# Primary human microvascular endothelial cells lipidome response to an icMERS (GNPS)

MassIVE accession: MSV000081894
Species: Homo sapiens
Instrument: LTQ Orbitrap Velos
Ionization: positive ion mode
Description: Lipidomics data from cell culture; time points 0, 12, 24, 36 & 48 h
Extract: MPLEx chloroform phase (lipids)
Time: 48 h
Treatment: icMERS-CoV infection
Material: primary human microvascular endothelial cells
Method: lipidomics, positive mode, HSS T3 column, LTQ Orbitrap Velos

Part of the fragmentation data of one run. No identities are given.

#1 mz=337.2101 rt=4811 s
95.0703 7, 196.1630 6, 211.1327 5, 225.2736 5, 243.0630 6, 245.2328 12, 250.2434 4, 276.0705 4, 291.1964 14, 293.1308 8, 301.2686 12, 306.0758 5, 319.3831 100, 320.1483 28

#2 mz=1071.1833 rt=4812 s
566.2641 2, 665.2919 2, 704.3976 2, 738.9330 1, 745.5187 1, 748.1078 1, 870.2338 2, 873.0222 1, 987.3756 1, 1025.4434 1, 1029.1647 1, 1036.2194 5, 1053.5840 25, 1054.2587 100

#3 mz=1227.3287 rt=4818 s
942.7093 1, 1074.6962 1, 1195.2201 1, 1210.3281 100, 1211.0269 2

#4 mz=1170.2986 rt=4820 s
470.4702 21, 521.3602 23, 899.2689 31, 919.8248 81, 931.7577 23, 1022.3593 43, 1024.1387 53, 1070.1165 30, 1083.2090 56, 1131.5961 20, 1135.6750 66, 1136.3585 64, 1153.3047 100, 1154.4214 74

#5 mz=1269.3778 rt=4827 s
522.7387 3, 550.7331 2, 790.7334 3, 891.7910 2, 1045.5083 5, 1046.2710 2, 1097.2770 2, 1127.1875 2, 1138.3895 6, 1190.2422 3, 1234.3822 19, 1239.7705 2, 1251.5225 21, 1252.3916 100

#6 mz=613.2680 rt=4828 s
239.2053 23, 264.2534 5, 313.3182 5, 340.0745 10, 355.2688 2, 356.1262 5, 357.2115 6, 358.0669 6, 367.3474 4, 503.4535 3, 540.3992 3, 542.2654 3, 555.4321 4, 596.1428 100

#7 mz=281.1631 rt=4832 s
134.0599 9, 145.9720 10, 149.0227 64, 150.0259 100, 151.0274 75, 170.9395 10, 216.0258 11

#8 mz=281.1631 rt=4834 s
123.0754 2, 149.0718 9, 150.0777 12, 151.0659 16, 165.1903 2, 205.0609 22, 206.0831 47, 207.0704 100, 222.1925 2, 237.2097 2, 245.2988 2, 254.2341 1, 263.2940 19, 265.2155 1

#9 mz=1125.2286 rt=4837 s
622.7803 10, 650.8841 14, 844.0447 16, 953.1169 10, 973.2753 15, 1014.9462 14, 1018.2999 15, 1054.3662 24, 1056.9313 18, 1091.2253 11, 1092.6166 27, 1093.5325 14, 1109.4858 64, 1110.2854 100

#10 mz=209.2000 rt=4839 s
149.0703 100, 167.1489 58, 168.1744 1, 191.0862 81, 192.1934 1

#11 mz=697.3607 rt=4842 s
305.3026 18, 311.0865 5, 323.3363 96, 340.0463 28, 552.6547 9, 566.6644 8, 580.6287 29, 599.5197 8, 637.5735 5, 638.6827 5, 678.8262 13, 679.7277 19, 680.4056 100, 688.5217 6

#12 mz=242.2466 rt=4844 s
130.1586 39, 139.9672 7, 156.1005 13, 181.9783 11, 183.9749 21, 196.1689 38, 199.9648 100

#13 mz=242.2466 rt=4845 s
101.1367 27, 130.1187 7, 143.8927 4, 154.1135 4, 168.1738 4, 181.1784 10, 182.0282 58, 183.0654 19, 184.1451 100, 196.2316 21, 200.0763 6, 214.2255 7, 224.1463 21, 225.1222 8

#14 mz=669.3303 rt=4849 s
277.3401 15, 283.3037 3, 295.2597 86, 296.0856 3, 311.2991 4, 340.0733 24, 524.8755 4, 535.0132 3, 552.6674 44, 609.5596 6, 611.6207 8, 650.8234 10, 651.8691 52, 652.4741 100

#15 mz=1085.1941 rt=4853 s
549.5475 4, 579.9030 6, 605.5945 5, 781.9669 7, 799.5817 8, 855.0936 5, 979.4896 6, 1004.9609 4, 1011.9578 7, 1025.0275 4, 1055.5249 6, 1066.8396 13, 1067.4806 39, 1068.3988 100

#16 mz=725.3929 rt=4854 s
333.4047 14, 340.0607 15, 351.3321 85, 355.9169 5, 365.3458 6, 580.7288 6, 595.0389 7, 608.7152 100, 627.5936 12, 666.5574 11, 689.5681 7, 707.7486 28, 708.4296 51, 717.3969 8

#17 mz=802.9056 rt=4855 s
802.6090 1, 802.9073 100, 803.1389 1, 803.2003 1, 803.2708 1, 803.3387 1

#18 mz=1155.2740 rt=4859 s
290.0881 34, 405.3680 23, 578.2411 81, 591.6872 27, 759.0298 24, 826.3213 27, 965.2107 26, 1078.9406 24, 1097.4048 28, 1106.4636 41, 1110.2164 31, 1118.1625 66, 1137.4332 99, 1138.5043 100

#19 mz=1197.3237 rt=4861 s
281.2909 17, 370.2623 42, 598.9339 24, 843.7508 23, 883.9232 21, 922.8221 25, 1002.6959 41, 1067.4655 23, 1094.9301 30, 1099.0203 40, 1134.1862 16, 1168.4338 17, 1179.4938 100, 1180.3114 35

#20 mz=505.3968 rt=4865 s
165.0994 23, 291.1400 30, 344.9478 19, 362.4370 19, 393.1770 21, 420.4651 31, 445.5197 34, 446.4106 23, 447.2558 24, 448.1548 27, 469.4272 23, 478.4668 25, 488.5593 38, 497.0983 100

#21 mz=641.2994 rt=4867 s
263.3129 2, 284.2487 2, 340.0246 20, 439.2902 4, 524.6816 17, 583.5139 4, 606.6463 4, 609.0152 2, 621.4302 3, 622.5572 6, 623.7863 35, 624.4210 100, 627.5879 4, 632.2513 2

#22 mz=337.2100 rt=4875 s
121.1231 16, 125.1156 19, 203.1020 17, 238.1253 36, 249.2071 33, 250.0773 41, 253.1055 25, 263.1785 39, 265.2337 32, 273.2242 14, 277.1870 100, 295.2270 36, 301.2742 45, 318.0849 28

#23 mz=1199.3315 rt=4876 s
365.3031 26, 435.3607 45, 477.3711 23, 489.7117 24, 686.4222 17, 772.5834 15, 851.9434 13, 876.8911 20, 1138.9503 15, 1140.2185 20, 1158.6699 16, 1163.4554 15, 1181.1937 29, 1182.3550 100

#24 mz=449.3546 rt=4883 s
85.0989 31, 86.1074 15, 99.1029 20, 100.1147 16, 141.1066 79, 142.0808 70, 143.1634 14, 289.1479 34, 290.1544 77, 291.1434 100, 307.2335 9, 308.1784 24, 309.1949 33, 431.4353 17

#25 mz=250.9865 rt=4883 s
94.8799 1, 97.0095 1, 108.9959 1, 109.0504 1, 111.0245 1, 160.1305 1, 167.9923 3, 202.7959 1, 223.9759 31, 229.2451 1, 233.0341 1, 241.7449 1, 241.9866 100, 250.9867 72

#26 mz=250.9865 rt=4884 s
123.1355 19, 134.1114 7, 149.1857 9, 152.0588 10, 159.2065 9, 163.1486 9, 175.1724 31, 176.0869 21, 187.1480 9, 191.1245 14, 205.2231 13, 209.0342 23, 233.2933 100, 234.0504 7

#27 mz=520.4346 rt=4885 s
237.0906 3, 264.3112 16, 265.0699 6, 280.3230 3, 379.2607 5, 387.3624 3, 423.4261 3, 459.8517 4, 462.2987 17, 476.4557 6, 484.2701 8, 493.6746 5, 502.5754 100, 503.4159 38

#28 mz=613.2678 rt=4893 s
221.2021 4, 239.2936 30, 264.7458 4, 339.8759 11, 357.2206 10, 358.1108 11, 359.0543 3, 430.3474 4, 553.5682 3, 555.4855 10, 578.5378 3, 580.7440 4, 594.5517 10, 596.1534 100

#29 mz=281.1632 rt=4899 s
106.9714 14, 123.1172 13, 124.8912 16, 137.1252 14, 149.0226 97, 150.0262 100, 151.0278 91, 215.9236 16, 235.1805 15, 263.2357 17, 264.2419 17, 268.9542 14, 273.1474 15

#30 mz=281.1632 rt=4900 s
149.0537 10, 150.0727 9, 151.0517 13, 154.0970 1, 181.1648 1, 205.1476 16, 206.0770 40, 207.0963 100, 235.1963 2, 245.1976 6, 254.2906 2, 263.1799 17, 264.1432 5, 264.9033 2

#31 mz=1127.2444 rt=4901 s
366.4260 6, 605.4697 4, 633.7450 6, 655.5994 9, 686.5811 6, 768.8716 5, 795.5612 6, 842.9517 4, 997.8165 5, 1061.7249 6, 1090.5929 12, 1091.6389 8, 1109.2615 49, 1110.3265 100

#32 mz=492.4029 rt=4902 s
155.1613 16, 182.9379 12, 224.0339 16, 358.2453 11, 433.3356 19, 434.3435 39, 435.3340 12, 447.4215 100, 452.3209 13, 456.4828 18, 475.5195 33, 476.5746 16, 483.1151 16, 484.4177 12

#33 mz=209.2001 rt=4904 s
139.1350 10, 149.0375 100, 166.9783 59, 191.0261 82

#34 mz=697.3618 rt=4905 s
151.1849 4, 305.3780 12, 312.3350 3, 323.3541 100, 340.0933 26, 559.6176 3, 580.7297 23, 612.2996 3, 639.5829 7, 674.3081 4, 677.8558 8, 678.8845 6, 679.8583 22, 680.4676 56

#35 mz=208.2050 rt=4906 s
182.1877 1, 208.2050 100

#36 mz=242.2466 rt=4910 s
86.0893 17, 101.1224 33, 101.8734 3, 112.0934 3, 165.1840 3, 167.1250 4, 177.0303 4, 182.1649 59, 183.0373 36, 184.2369 100, 196.2430 28, 197.1748 5, 200.1330 11, 225.1708 18

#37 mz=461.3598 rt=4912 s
85.0778 43, 99.0794 45, 141.0811 91, 149.0969 8, 155.1018 63, 167.0726 3, 289.0682 100, 289.7405 3, 301.3559 2, 303.0904 97, 307.1518 50, 321.1835 33, 403.2823 2, 444.3970 4

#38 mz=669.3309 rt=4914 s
139.1800 2, 295.3210 90, 340.0281 26, 436.4531 2, 439.3010 3, 524.6993 2, 538.8468 3, 543.7886 2, 552.6594 36, 611.5026 4, 651.0521 7, 652.3251 100, 653.3066 4, 657.0452 3

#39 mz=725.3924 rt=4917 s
339.9887 19, 351.3318 63, 364.3448 9, 365.2795 9, 580.8654 10, 594.7278 9, 608.7371 100, 627.6520 25, 666.6310 28, 682.5634 4, 706.6404 8, 707.5843 24, 708.5679 44, 716.9663 5

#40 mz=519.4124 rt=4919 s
225.1500 12, 239.2174 17, 295.7467 11, 357.2573 11, 457.2137 13, 459.3448 33, 460.0977 28, 461.4241 32, 477.1923 13, 484.7603 13, 492.4804 11, 501.6831 100, 502.5177 44, 504.5145 14

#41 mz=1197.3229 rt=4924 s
295.3081 24, 744.4836 14, 843.9605 22, 945.6725 33, 970.0087 27, 1009.5089 21, 1085.1390 17, 1124.2570 18, 1148.3713 14, 1160.1830 19, 1162.3196 51, 1180.4160 100

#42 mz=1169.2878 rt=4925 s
339.7013 14, 534.7366 19, 549.3306 20, 732.3287 30, 868.1000 22, 931.0624 51, 937.9319 16, 994.0361 30, 1013.2881 29, 1074.3262 16, 1083.9038 42, 1152.3805 100, 1153.2889 21, 1153.9751 31

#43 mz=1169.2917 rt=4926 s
282.3001 5, 283.2724 8, 412.4424 4, 512.9829 6, 748.7950 4, 859.3310 4, 885.8262 9, 1029.1200 23, 1054.7607 6, 1056.4344 7, 1135.4023 6, 1151.6533 87, 1152.4773 14, 1169.2854 100

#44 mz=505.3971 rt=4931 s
109.0425 8, 263.9257 8, 269.2179 11, 271.1756 11, 283.3362 12, 309.3298 9, 328.3287 9, 403.3872 29, 444.9293 22, 447.4378 8, 487.5037 64, 488.4980 50, 497.2436 100, 499.7327 21

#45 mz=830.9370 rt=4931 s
184.0730 1, 830.9390 100

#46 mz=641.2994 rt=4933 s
249.1925 2, 265.7622 2, 267.2921 47, 284.2301 2, 340.0629 22, 356.4420 3, 357.3822 3, 469.3494 2, 524.7633 9, 581.2463 2, 606.4066 2, 623.2618 19, 624.3005 100, 624.9179 5

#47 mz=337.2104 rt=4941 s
113.0960 5, 137.0513 9, 155.0476 9, 178.8603 3, 202.2331 7, 209.2192 8, 261.2431 4, 277.3476 10, 291.2220 12, 307.7327 4, 309.6873 8, 319.3419 100, 320.3772 35, 321.3614 7

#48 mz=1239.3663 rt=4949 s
602.0413 15, 619.3891 15, 733.6340 13, 803.6541 23, 971.3176 16, 1139.7472 15, 1178.1328 30, 1182.2377 14, 1194.9598 11, 1204.4216 17, 1209.2172 24, 1221.6954 100, 1222.5225 94, 1230.8068 36

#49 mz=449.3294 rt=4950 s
85.1118 31, 99.1013 24, 141.0472 100, 142.0954 74, 149.1249 8, 288.9984 26, 290.2161 90, 291.2516 82, 307.2356 9, 308.2295 25, 309.3515 19, 391.3959 6, 421.3770 6, 431.2926 13

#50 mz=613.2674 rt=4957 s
239.1912 29, 264.2906 5, 340.0839 16, 355.3173 7, 356.1703 13, 357.1084 8, 358.2661 14, 482.4256 4, 496.7268 5, 516.5665 5, 528.5688 5, 594.9191 18, 596.1776 100, 596.8762 5

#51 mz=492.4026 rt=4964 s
219.9065 10, 307.1748 14, 327.3023 11, 381.0991 11, 393.4824 12, 405.2879 11, 429.2166 11, 432.3915 27, 433.5119 28, 434.3249 29, 447.4514 100, 474.3716 52, 475.3214 53, 476.3427 11

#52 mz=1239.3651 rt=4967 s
327.3180 15, 620.6987 19, 624.3580 11, 847.8883 10, 889.0643 11, 971.3492 59, 1017.1884 21, 1053.9249 34, 1154.5626 30, 1181.2955 43, 1198.6735 45, 1223.1138 100, 1224.3691 98, 1235.1182 71

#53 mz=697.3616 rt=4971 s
305.3750 20, 311.3626 7, 323.3114 100, 340.0832 21, 549.4435 5, 552.7043 5, 563.3729 4, 566.7624 5, 580.7177 30, 599.6280 5, 612.0441 7, 679.1479 39, 680.3434 83, 688.1519 8

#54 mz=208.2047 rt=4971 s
100.1111 1, 208.2051 100

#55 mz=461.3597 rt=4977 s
85.0975 36, 99.1211 42, 113.1280 6, 141.1116 95, 148.9611 11, 155.1342 66, 288.2560 8, 289.1318 100, 303.2086 82, 307.1676 43, 321.1834 33, 403.2800 6, 443.4384 5, 444.3105 3

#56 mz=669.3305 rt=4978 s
277.2461 7, 295.2452 65, 311.3812 5, 339.9393 19, 413.4525 3, 436.1288 2, 550.8412 3, 552.5746 27, 577.5049 3, 598.4221 3, 607.0760 3, 609.5856 2, 650.8843 8, 652.2664 100

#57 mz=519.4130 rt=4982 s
245.2261 29, 309.2766 19, 379.3570 20, 407.2248 29, 409.9277 19, 459.1142 90, 461.2835 88, 475.3631 29, 484.1967 21, 492.4865 24, 501.5219 100, 502.5048 76, 503.2178 36, 510.8151 22

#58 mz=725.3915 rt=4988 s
234.8921 8, 340.0051 16, 351.3473 100, 364.2524 15, 550.6445 8, 577.7155 7, 578.6780 8, 580.9722 14, 608.7457 82, 627.6885 19, 666.4567 34, 695.8807 14, 706.8246 25, 708.3077 81

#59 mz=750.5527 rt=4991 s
197.2040 15, 350.7458 17, 361.4039 30, 364.3591 44, 387.2279 18, 390.3506 100, 518.0559 15, 524.6122 12, 543.6658 14, 562.5659 16, 707.8599 19, 732.7643 52, 733.7425 12, 742.8396 13

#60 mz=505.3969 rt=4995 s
209.1686 15, 262.2953 10, 296.3557 14, 298.0267 11, 417.3573 12, 418.0415 14, 420.1143 15, 441.1908 13, 445.3206 13, 446.2795 37, 447.4929 26, 487.4745 100, 488.3165 55, 497.1461 60
